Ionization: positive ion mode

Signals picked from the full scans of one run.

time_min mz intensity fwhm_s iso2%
2.17 197.930 8.1e1 6 -
2.17 144.005 7.5e1 5 -
2.17 284.958 6.6e1 4 -
2.17 289.018 6.6e1 4 -
2.17 419.043 6.0e1 5 -
2.17 199.927 5.4e1 4 -
2.17 149.939 4.3e1 8 -
2.18 321.049 4.3e1 4 -
2.21 254.162 5.9e1 4 -
2.21 534.084 5.8e1 4 -
2.22 186.970 1.6e2 7 -
2.22 140.953 6.3e1 15 -
2.22 178.991 3.9e1 5 -
2.24 323.061 1.0e2 5 -
2.25 138.979 8.0e1 17 -
2.26 178.126 1.4e2 3 -
2.26 286.140 1.1e2 3 -
2.27 154.968 7.8e1 31 -
2.29 403.016 9.3e1 5 -
2.29 502.067 7.0e1 4 -
2.29 147.938 6.1e1 8 -
2.29 245.986 5.3e1 4 -
2.30 148.060 5.9e1 7 -
2.30 354.002 5.9e1 5 -
2.30 147.931 4.9e1 4 -
2.30 504.060 3.6e1 4 -
2.31 262.990 6.5e1 5 -
2.31 297.084 5.8e1 51 -
2.31 177.056 4.3e1 15 -
2.32 147.055 1.4e2 4 -
2.32 129.037 9.7e1 6 -
2.32 131.012 9.0e1 6 -
2.32 180.020 8.5e1 6 -
2.32 174.022 8.0e1 4 -
2.32 393.045 6.4e1 4 -
2.32 101.043 6.3e1 7 -
2.32 366.036 5.9e1 4 -
2.32 290.988 5.9e1 4 -
2.32 669.065 5.3e1 3 -
2.32 410.040 4.5e1 4 -
2.32 175.018 4.4e1 4 -
2.32 122.007 4.1e1 7 -
2.32 395.041 3.8e1 4 -
2.33 206.068 8.6e1 3 -
2.33 667.066 8.4e1 3 -
2.33 168.046 7.3e1 6 -
2.33 520.009 5.9e1 3 -
2.33 442.055 5.7e1 3 -
2.33 245.990 5.7e1 6 -
2.33 174.094 5.6e1 6 -
2.33 184.018 5.2e1 8 -
2.33 280.001 4.9e1 4 -
2.33 132.009 4.3e1 5 -
2.33 182.015 4.2e1 5 -
2.33 224.077 7.9e1 4 -
2.33 209.044 6.6e1 4 -
2.33 174.097 5.6e1 4 -
2.33 149.936 4.2e1 4 -
2.35 321.093 8.1e1 3 -
2.35 305.122 5.4e1 4 -
2.36 193.003 9.4e1 3 -
2.36 186.001 5.6e1 4 -
2.36 164.070 5.3e1 3 -
2.37 186.970 1.4e2 11 -
2.38 182.961 6.1e1 9 -
2.38 125.966 5.3e1 30 -
2.39 247.129 5.6e1 3 -
2.39 177.057 3.7e1 4 -
2.40 382.844 3.9e1 15 -
2.45 145.052 4.5e1 9 -
2.45 595.145 4.1e1 6 -
2.49 121.084 1.2e2 3 -
2.49 131.051 7.6e1 3 -
2.49 423.021 4.6e1 8 -
2.49 147.934 4.0e1 4 -
2.50 240.050 1.5e2 3 -
2.50 485.212 9.5e1 3 -
2.50 524.980 9.6e1 11 -
2.50 197.044 8.8e1 6 -
2.50 394.201 4.7e1 4 -
2.50 367.091 4.1e1 5 -
2.51 534.965 1.4e2 8 -
2.51 536.967 1.2e2 8 -
2.51 368.087 8.9e1 7 -
2.51 369.109 8.5e1 5 -
2.51 319.999 7.3e1 8 -
2.51 299.060 5.7e1 4 -
2.51 538.977 5.5e1 9 -
2.51 513.986 4.3e1 8 -
2.51 178.050 4.0e1 6 -
2.51 683.033 3.6e1 4 -
2.52 147.065 5.9e1 9 -
2.52 177.055 4.3e1 9 -
2.52 205.042 4.1e1 3 -
2.52 291.115 4.1e1 5 -
2.53 344.081 3.9e1 4 -
2.55 383.838 3.8e1 9 -
2.55 177.058 3.8e1 11 -
2.55 163.982 6.7e1 8 -
2.56 434.858 8.3e1 6 -
2.56 432.860 7.9e1 6 -
2.56 384.010 6.1e1 4 -
2.56 460.198 4.7e1 3 -
2.56 260.929 4.4e1 6 -
2.56 271.880 3.8e1 5 -
2.57 265.997 1.0e2 3 -
2.57 358.089 6.1e1 4 -
2.57 169.049 4.2e1 3 -
2.58 433.028 1.8e2 4 -
2.58 435.025 8.2e1 4 -
2.58 269.879 3.8e1 6 -
2.58 117.102 3.6e1 3 -
2.59 178.089 1.8e2 3 -
2.59 161.063 8.5e1 4 -
2.59 382.846 4.7e1 10 -
2.60 194.084 7.9e1 3 -
2.60 133.976 5.5e1 40 -
2.61 154.967 8.1e1 54 -
2.62 186.983 8.5e1 6 24
2.62 180.086 5.2e1 7 -
2.62 149.933 5.1e1 36 -
2.62 111.019 4.6e1 14 -
2.63 139.989 8.5e1 32 -
2.63 221.115 7.2e1 4 -
2.64 186.970 1.5e2 9 -
2.64 276.036 4.1e1 3 -
2.65 179.036 4.9e1 4 -
2.65 163.040 3.8e1 5 -
2.66 182.964 6.9e1 16 -
2.66 151.040 6.4e1 5 -
2.66 155.035 6.3e1 4 -
2.66 403.021 4.2e1 6 -
2.66 139.040 1.1e2 5 -
2.66 261.074 9.4e1 5 -
2.66 135.044 6.7e1 5 -
2.66 387.992 5.8e1 4 -
2.66 434.132 5.6e1 2 -
2.66 259.059 5.3e1 6 -
2.66 409.012 3.6e1 4 -
2.67 307.080 1.7e2 5 -
2.67 401.021 5.3e1 6 -
2.67 404.027 4.2e1 6 -
2.68 125.968 4.8e1 6 -
2.69 140.995 1.1e2 11 -
2.69 158.082 6.4e1 8 -
2.70 281.053 3.6e1 3 -
2.71 471.102 1.5e2 4 -
2.71 137.965 6.3e1 65 -
2.71 177.054 4.3e1 9 -
2.73 114.957 5.6e1 6 -
2.75 182.962 7.5e1 8 -
2.77 723.129 1.7e2 4 -
2.77 726.128 5.4e1 4 -
2.77 367.127 8.6e1 5 -
2.77 292.015 4.7e1 4 -
2.77 252.969 4.6e1 5 -
2.77 698.089 4.5e1 4 -
2.77 529.025 4.1e1 5 -
2.78 540.017 1.7e2 5 -
2.78 896.136 1.7e2 2 -
2.78 1017.124 1.2e2 4 -
2.78 239.097 1.2e2 5 -
2.78 365.975 7.9e1 5 -
2.78 298.006 6.3e1 4 -
2.78 575.029 6.3e1 4 -
2.78 937.160 5.7e1 3 -
2.78 359.974 5.3e1 3 -
2.78 362.976 4.9e1 3 -
2.78 438.105 4.7e1 3 -
2.78 1019.129 4.6e1 3 -
2.78 518.058 4.3e1 3 -
2.78 460.061 4.3e1 3 -
2.78 199.058 4.3e1 3 -
2.78 449.058 3.9e1 4 -
2.79 725.130 1.1e2 3 -
2.79 535.023 1.1e2 5 -
2.79 170.100 8.9e1 4 -
2.79 935.167 7.8e1 4 -
2.79 836.104 6.0e1 4 -
2.79 204.107 5.7e1 6 -
2.79 250.001 4.1e1 4 -
2.79 451.052 4.1e1 3 -
2.80 193.144 1.8e2 3 -
2.80 319.126 9.4e1 4 -
2.80 355.116 7.9e1 3 -
2.80 371.025 4.7e1 3 -
2.82 130.967 5.4e1 30 -
2.84 459.050 6.3e1 3 -
2.85 353.073 1.3e2 3 -
2.85 113.965 1.1e2 92 -
2.85 135.101 8.1e1 3 -
2.85 314.181 8.0e1 3 -
2.85 350.066 6.8e1 2 -
2.85 149.933 5.4e1 11 -
2.85 182.965 4.8e1 4 -
2.85 137.060 4.0e1 4 -
2.85 119.960 3.6e1 10 -
2.86 177.046 6.2e1 2 -
2.88 570.099 1.0e2 3 -
2.88 147.935 6.4e1 18 -
